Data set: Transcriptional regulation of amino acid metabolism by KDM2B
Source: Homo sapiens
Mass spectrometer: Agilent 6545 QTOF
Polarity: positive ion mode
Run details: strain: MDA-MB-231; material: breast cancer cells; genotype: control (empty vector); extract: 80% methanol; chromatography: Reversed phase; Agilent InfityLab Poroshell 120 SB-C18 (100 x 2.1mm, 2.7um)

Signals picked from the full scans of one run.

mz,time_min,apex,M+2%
120.9807,1.81,3.6e5,-
314.9402,1.81,1.8e5,-
304.1130,1.82,4.2e5,-
208.0632,1.82,2.5e5,-
245.0758,1.83,2.0e5,-
221.1486,1.84,4.1e5,-
132.1018,1.84,3.1e5,-
172.1519,1.84,2.8e5,-
140.9397,1.84,2.5e5,-
130.9626,1.84,2.3e5,-
205.9872,1.84,1.8e5,-
196.1804,1.84,1.7e5,-
249.0899,1.86,9.7e5,-
606.9187,1.86,7.3e5,-
524.0626,1.86,7.0e5,11
104.1072,1.86,6.6e5,-
248.1483,1.86,5.6e5,-
191.9715,1.86,4.3e5,-
267.1005,1.86,4.2e5,-
235.1687,1.86,2.6e5,-
174.1274,1.86,2.2e5,-
87.0920,1.86,2.0e5,-
153.0906,1.86,1.9e5,-
239.0841,1.87,2.6e5,-
436.1483,1.88,4.8e5,-
154.9554,1.88,3.8e5,-
590.4767,1.88,3.5e5,-
167.9712,1.88,3.3e5,-
230.9346,1.88,2.8e5,-
113.9637,1.88,2.6e5,-
154.0859,1.88,2.6e5,-
168.9192,1.88,1.8e5,-
180.0861,1.88,1.7e5,-
134.0598,1.89,3.7e5,-
84.9601,1.89,1.8e5,-
124.0967,1.90,8.2e5,-
107.0704,1.90,4.0e5,-
290.1340,1.90,2.7e5,-
198.0732,1.90,2.2e5,-
328.1056,1.91,8.8e5,-
310.0949,1.91,6.2e5,-
202.1796,1.91,3.3e5,-
478.0192,1.91,2.7e5,-
278.5719,1.91,1.8e5,-
96.0423,1.93,5.7e5,-
206.0107,1.93,3.2e5,-
156.0764,1.94,1.3e6,-
314.0836,1.94,1.1e6,-
303.0266,1.94,4.0e5,-
447.0867,1.94,2.1e5,-
201.1229,1.94,1.8e5,-
442.0532,1.95,9.1e5,-
348.9871,1.95,5.5e5,-
247.9846,1.95,5.0e5,-
607.0638,1.95,4.8e5,-
274.9715,1.95,4.5e5,-
488.0582,1.95,3.6e5,-
571.0959,1.95,3.2e5,-
271.0006,1.95,3.1e5,-
464.0356,1.95,2.9e5,-
343.0444,1.95,2.7e5,-
360.1396,1.95,2.4e5,-
556.1369,1.95,2.3e5,-
106.0863,1.95,2.0e5,-
350.9850,1.95,1.9e5,-
262.0000,1.96,1.3e6,4
260.9921,1.96,8.7e5,-
313.0108,1.96,6.7e5,-
797.2424,1.96,6.3e5,-
168.0054,1.96,5.7e5,-
410.1166,1.96,4.6e5,-
404.0138,1.96,3.6e5,-
410.9884,1.96,2.9e5,-
390.0345,1.96,2.3e5,-
540.0310,1.96,2.1e5,-
357.0210,1.96,1.9e5,-
539.1600,1.96,1.9e5,-
358.0084,1.96,1.8e5,-
245.1124,1.97,2.0e5,-
184.0576,1.98,9.1e5,-
689.9554,1.98,1.8e5,-
291.1174,1.98,1.8e5,-
446.0837,2.00,1.2e6,-
121.0396,2.00,8.0e5,-
440.0955,2.00,4.8e5,-
251.9714,2.00,2.9e5,-
181.0526,2.01,3.5e5,-
204.1338,2.01,2.5e5,-
217.1178,2.01,2.1e5,-
106.0500,2.01,1.8e5,-
215.1386,2.01,1.7e5,-
478.0192,2.02,5.0e5,-
341.0945,2.02,4.6e5,-
198.0967,2.02,2.2e5,-
319.1125,2.03,7.0e5,-
373.0316,2.03,3.2e5,-
602.1854,2.03,2.0e5,-
380.1111,2.04,8.0e5,-
415.4251,2.04,5.8e5,-
119.0855,2.04,3.7e5,-
